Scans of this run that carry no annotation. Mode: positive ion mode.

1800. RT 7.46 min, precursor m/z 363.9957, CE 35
# m/z,rel_int
152.119,69.48
185.798,20.35
217.156,54.00
228.060,7.81
229.254,10.69
235.858,11.71
241.908,8.33
256.027,17.69
257.850,17.81
260.157,10.13
271.968,10.31
274.063,79.98
276.089,9.18
278.040,10.10
279.069,8.11
289.182,7.47
290.984,8.12
292.008,11.63
295.896,10.36
299.996,18.85
301.852,31.84
303.193,16.67
304.030,47.19
316.211,11.34
316.920,11.11
319.383,38.99
320.111,73.29
323.033,19.67
326.670,7.68
328.045,13.43
331.120,17.29
333.883,11.52
335.947,16.83
345.294,27.64
346.028,100.00
347.173,8.48

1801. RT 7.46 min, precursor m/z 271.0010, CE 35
# m/z,rel_int
109.096,4.89
127.058,3.17
136.169,4.10
147.120,19.10
163.138,3.16
171.178,6.30
175.109,7.16
184.126,15.61
186.133,5.61
197.148,4.89
199.139,9.40
208.100,4.42
209.147,5.39
211.163,18.07
213.116,3.86
219.232,3.60
224.195,9.61
225.184,11.21
226.009,6.26
227.085,25.83
228.264,10.50
229.224,20.62
230.111,60.94
233.233,4.30
235.254,4.39
238.889,6.23
241.009,7.21
242.066,3.77
243.097,10.56
248.222,7.34
252.206,21.24
253.191,100.00
254.036,3.40
255.041,8.00

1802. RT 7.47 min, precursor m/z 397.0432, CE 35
# m/z,rel_int
217.037,3.49
249.031,52.00
261.091,47.34
263.019,71.68
273.026,11.13
278.982,3.16
280.898,40.33
289.006,9.15
290.832,4.27
306.879,100.00
309.028,9.36
333.044,5.14
334.980,68.55
350.975,50.00
360.924,7.54
378.895,78.81

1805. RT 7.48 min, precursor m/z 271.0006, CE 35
# m/z,rel_int
109.140,9.36
116.912,4.61
147.106,15.82
155.176,5.64
156.014,3.94
161.194,4.61
162.952,7.95
183.222,7.20
184.030,20.84
187.179,4.61
197.172,8.20
199.138,3.75
201.159,9.95
207.173,4.40
211.173,11.48
213.242,5.63
214.968,6.88
217.117,10.06
224.200,6.86
225.143,24.50
226.076,4.57
226.898,10.77
228.288,5.61
230.073,44.95
231.091,4.17
234.863,14.65
238.965,6.19
240.879,7.10
243.096,25.05
247.758,18.52
252.072,36.43
253.186,100.00
254.095,6.23
255.124,4.73
262.213,6.15
267.909,3.67

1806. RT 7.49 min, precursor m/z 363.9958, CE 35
# m/z,rel_int
134.999,5.38
152.175,27.98
216.043,13.43
217.147,38.87
230.127,8.63
231.186,4.40
238.159,7.70
241.104,5.06
244.938,7.82
255.995,8.70
266.253,3.99
272.014,6.08
272.999,7.62
273.896,46.58
278.015,8.14
279.297,4.91
284.078,4.91
290.190,14.89
292.026,4.43
296.800,12.13
301.935,21.01
304.136,13.54
304.949,5.55
310.288,4.65
316.039,11.07
317.282,6.51
318.065,32.54
320.108,39.58
322.963,17.63
331.654,5.50
336.265,11.24
343.861,4.20
345.284,15.19
345.964,100.00
346.923,15.38
355.328,8.20

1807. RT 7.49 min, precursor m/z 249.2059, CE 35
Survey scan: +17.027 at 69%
# m/z,rel_int
101.086,6.71
115.058,30.10
117.064,13.33
173.004,100.00
174.955,9.94
187.011,3.22
203.031,5.13
205.030,6.14
230.949,10.12

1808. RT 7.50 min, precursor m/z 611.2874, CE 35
# m/z,rel_int
195.057,11.04
196.219,7.20
236.230,6.40
237.221,3.64
365.236,4.97
366.296,11.04
367.253,3.49
368.195,6.38
369.212,8.81
397.277,41.97
398.296,100.00
399.360,15.73
435.429,3.28
436.410,8.77
437.224,12.30
448.227,43.33
449.209,94.82
450.218,17.40
577.627,3.78
578.315,27.37
579.284,7.98
592.301,3.90
593.331,4.32

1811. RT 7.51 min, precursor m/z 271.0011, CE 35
# m/z,rel_int
109.093,6.81
127.134,4.87
130.948,4.84
137.057,4.67
138.165,5.43
147.093,15.72
155.137,7.65
161.117,4.32
163.166,3.93
173.043,4.48
177.137,6.67
183.089,6.04
184.050,23.86
185.152,4.01
187.131,3.96
189.174,7.83
195.117,5.74
197.126,8.29
199.038,7.93
201.223,8.53
211.169,17.88
218.198,4.10
225.125,26.71
226.112,5.62
227.073,14.97
229.030,19.27
229.932,100.00
238.977,8.08
241.014,7.44
242.953,13.54
247.944,15.84
252.095,16.14
253.061,96.09
254.192,5.11
254.992,14.45
262.120,9.22

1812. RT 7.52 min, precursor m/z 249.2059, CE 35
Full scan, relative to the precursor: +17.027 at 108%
# m/z,rel_int
114.940,35.64
117.006,16.52
173.141,100.00
174.940,7.27
187.066,4.63
203.186,7.59
205.126,11.33
220.982,3.57
231.051,15.06

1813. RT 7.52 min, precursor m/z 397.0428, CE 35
# m/z,rel_int
217.049,4.11
249.044,45.95
260.992,49.41
262.964,66.11
273.046,10.31
278.925,3.26
280.854,40.75
289.063,7.57
290.763,3.08
306.893,100.00
309.031,7.31
333.048,3.81
335.027,69.78
350.966,51.56
360.751,8.25
378.934,75.10

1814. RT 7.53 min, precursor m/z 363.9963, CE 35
# m/z,rel_int
135.025,4.85
152.010,36.01
155.978,5.48
157.985,6.37
215.855,5.13
217.150,72.75
219.219,4.77
228.041,4.77
230.794,8.08
245.926,8.29
248.084,8.75
256.058,4.67
257.866,20.23
259.982,27.03
261.108,12.61
266.232,5.22
271.985,8.57
274.041,96.78
275.927,15.55
288.026,9.87
290.225,9.91
291.867,9.45
296.089,14.82
300.084,5.60
301.373,10.06
302.134,5.68
303.863,27.27
308.070,6.04
317.964,33.30
319.280,9.35
319.949,59.18
323.124,6.51
327.280,6.35
340.930,8.33
345.986,100.00
355.095,10.05

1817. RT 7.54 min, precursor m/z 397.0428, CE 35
# m/z,rel_int
217.095,3.66
248.998,58.40
261.025,60.25
263.007,75.73
273.023,11.33
278.853,5.16
280.908,45.78
289.075,10.68
307.012,100.00
308.980,8.91
315.077,3.48
332.964,7.30
335.101,75.29
351.068,66.16
361.077,6.73
378.963,83.45

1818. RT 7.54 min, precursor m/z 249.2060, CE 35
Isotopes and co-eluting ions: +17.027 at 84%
# m/z,rel_int
101.097,5.16
114.991,40.19
117.111,10.70
173.015,100.00
175.141,7.27
187.045,5.44
203.022,5.29
205.126,9.52
230.990,14.47

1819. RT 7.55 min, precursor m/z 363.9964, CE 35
# m/z,rel_int
152.189,40.04
187.200,4.32
202.127,5.15
213.977,6.25
215.961,4.56
217.087,40.21
237.994,6.20
256.189,7.51
258.102,10.82
259.850,11.60
261.138,3.90
264.929,4.49
272.040,5.56
273.956,42.09
282.041,6.13
282.958,6.96
285.925,4.32
293.097,5.30
300.151,19.15
302.800,6.12
303.989,18.32
306.124,4.12
316.727,5.19
318.101,25.63
319.131,6.01
320.081,43.04
321.807,6.52
322.840,5.15
327.925,13.59
333.865,9.10
336.050,5.80
345.074,19.27
345.983,100.00
346.938,9.22
348.682,6.65
356.216,8.32

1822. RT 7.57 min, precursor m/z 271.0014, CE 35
# m/z,rel_int
109.114,13.89
137.097,4.39
138.017,5.02
147.054,20.50
151.049,4.66
155.129,5.74
162.857,8.69
175.113,4.89
184.084,18.47
186.018,7.53
187.147,6.68
196.962,12.88
199.152,8.75
204.139,9.64
211.165,8.48
215.225,9.28
222.181,5.41
224.136,7.30
224.996,27.34
226.034,13.88
226.983,20.90
228.249,6.75
230.061,55.37
239.131,11.29
240.999,24.58
241.919,7.15
242.991,17.92
247.941,32.08
250.825,5.58
251.953,28.56
253.081,100.00
254.116,12.41
254.986,5.61
256.203,5.00
257.079,5.47
262.068,19.26

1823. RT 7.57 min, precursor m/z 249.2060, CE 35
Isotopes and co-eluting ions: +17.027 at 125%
# m/z,rel_int
101.056,4.32
115.133,25.44
173.025,100.00
175.098,5.46
187.106,7.56
203.016,10.75
205.027,9.88
206.110,3.46
221.052,6.92
228.134,5.63
231.087,20.25
232.118,3.70
239.273,3.47

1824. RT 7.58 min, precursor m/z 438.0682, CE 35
# m/z,rel_int
303.162,31.69
393.911,100.00
419.805,10.81

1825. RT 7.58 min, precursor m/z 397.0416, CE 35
# m/z,rel_int
217.014,4.50
248.973,46.19
260.980,45.61
262.273,3.36
262.998,65.14
273.023,9.34
280.965,42.33
289.009,7.82
290.967,4.20
306.830,100.00
308.967,10.27
332.937,4.32
335.098,68.70
351.035,55.22
360.812,11.74
378.913,88.67

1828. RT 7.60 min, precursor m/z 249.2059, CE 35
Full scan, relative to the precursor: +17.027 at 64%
# m/z,rel_int
86.111,3.99
115.104,40.67
117.124,13.10
173.085,100.00
175.048,8.12
187.047,4.70
203.020,5.51
205.188,9.25
221.077,4.92
231.050,13.88

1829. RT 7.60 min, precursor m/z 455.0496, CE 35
# m/z,rel_int
318.993,3.01
349.015,16.24
351.008,3.72
392.951,7.70
418.976,10.52
436.902,100.00

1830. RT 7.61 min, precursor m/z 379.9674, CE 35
# m/z,rel_int
309.966,7.54
311.106,32.96
311.949,100.00
336.011,36.23

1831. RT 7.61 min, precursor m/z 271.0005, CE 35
# m/z,rel_int
109.005,16.48
134.994,3.99
139.095,3.88
147.150,18.97
155.155,14.86
159.168,6.60
171.144,3.74
175.152,6.84
177.168,3.65
180.959,6.38
184.068,5.56
186.123,7.46
187.214,4.73
189.217,4.07
197.206,7.39
200.212,3.65
209.113,7.35
211.125,10.88
213.074,10.83
215.212,9.92
217.845,6.04
224.212,6.85
225.127,19.31
226.146,5.80
227.078,26.42
229.163,23.21
230.006,39.09
234.994,5.55
239.067,3.70
242.140,8.31
242.997,10.09
248.004,10.39
252.166,26.07
253.090,100.00
254.284,10.60
255.131,5.83

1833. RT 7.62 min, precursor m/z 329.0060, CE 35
# m/z,rel_int
140.021,3.25
146.178,3.26
151.041,7.34
154.997,6.12
175.050,4.42
181.192,17.53
187.047,14.84
194.986,4.15
198.998,5.37
202.145,7.93
209.074,3.30
213.224,5.14
223.140,3.68
227.067,15.89
234.267,4.55
239.079,38.09
243.284,6.10
248.975,10.05
250.951,43.02
253.024,77.05
254.939,4.35
267.185,14.69
269.069,7.23
271.021,8.64
273.063,6.11
280.939,3.60
282.938,49.85
283.716,10.87
284.984,15.84
286.099,61.62
288.001,100.00
297.216,3.26
301.147,12.25
310.254,30.81
310.965,84.42
312.148,11.72

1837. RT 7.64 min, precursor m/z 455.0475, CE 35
# m/z,rel_int
349.052,16.42
350.982,3.95
393.064,6.92
418.952,11.14
436.955,100.00

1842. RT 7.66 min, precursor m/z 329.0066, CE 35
# m/z,rel_int
112.874,3.61
166.126,8.03
175.114,6.91
181.221,11.03
199.104,3.71
202.076,6.73
213.175,5.69
224.164,8.95
228.003,3.77
230.271,6.89
232.744,22.85
233.917,10.66
239.056,21.80
241.181,5.87
242.111,15.65
246.906,4.24
251.112,33.98
252.813,67.92
255.092,9.27
257.269,3.81
261.043,22.60
267.015,9.38
268.766,7.76
273.103,5.43
281.214,4.86
283.228,51.56
285.193,17.58
286.065,39.67
287.945,100.00
300.081,4.42
301.094,14.28
305.884,30.79
306.849,8.37
310.233,41.82
311.165,62.60
315.156,4.21

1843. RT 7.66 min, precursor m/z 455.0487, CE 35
# m/z,rel_int
307.081,3.38
319.018,3.17
349.027,17.02
351.112,3.93
392.978,6.33
419.024,13.67
436.945,100.00

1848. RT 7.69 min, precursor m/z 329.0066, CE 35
# m/z,rel_int
174.986,9.10
181.027,4.31
187.153,3.45
201.100,5.73
201.943,10.50
213.157,6.19
215.273,6.46
216.949,10.75
223.193,3.80
231.104,3.11
232.124,10.24
232.823,4.26
237.293,3.30
238.977,7.19
251.069,15.42
252.900,46.63
257.172,4.03
265.098,5.99
267.087,22.42
269.197,8.73
279.015,5.10
283.230,19.91
284.961,5.14
286.084,54.93
286.727,7.56
287.947,100.00
300.688,8.15
305.735,3.44
310.364,35.42
311.184,32.93
319.662,5.66

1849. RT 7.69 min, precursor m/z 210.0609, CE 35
# m/z,rel_int
175.007,5.13
192.911,100.00

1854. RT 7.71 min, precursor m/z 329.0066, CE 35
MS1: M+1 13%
# m/z,rel_int
98.988,13.05
121.035,3.66
166.175,13.04
171.197,3.81
181.142,5.55
186.996,3.47
194.802,4.78
197.091,3.26
201.871,6.96
216.040,6.45
217.038,9.75
225.141,4.17
231.046,5.58
233.995,4.54
239.194,11.58
250.964,13.07
253.039,36.25
255.295,3.79
267.110,12.05
282.253,4.63
283.140,33.64
285.042,22.08
285.953,15.64
288.003,100.00
292.110,6.06
293.317,3.23
296.264,5.66
301.301,4.96
305.820,15.61
310.214,30.57
310.974,52.59
312.320,3.31
319.282,10.35

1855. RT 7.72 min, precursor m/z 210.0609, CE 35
# m/z,rel_int
175.036,4.90
192.879,100.00

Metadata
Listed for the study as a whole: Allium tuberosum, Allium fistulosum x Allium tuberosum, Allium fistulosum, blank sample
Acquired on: LTQ-FT (Thermo Fisher Scientific)
Sample: cultivar: Nakamidori; tissue: leaf; organism: Allium fistulosum x Allium tuberosum
Data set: Comaparaive metabolite analysis of three Allium species
Accession: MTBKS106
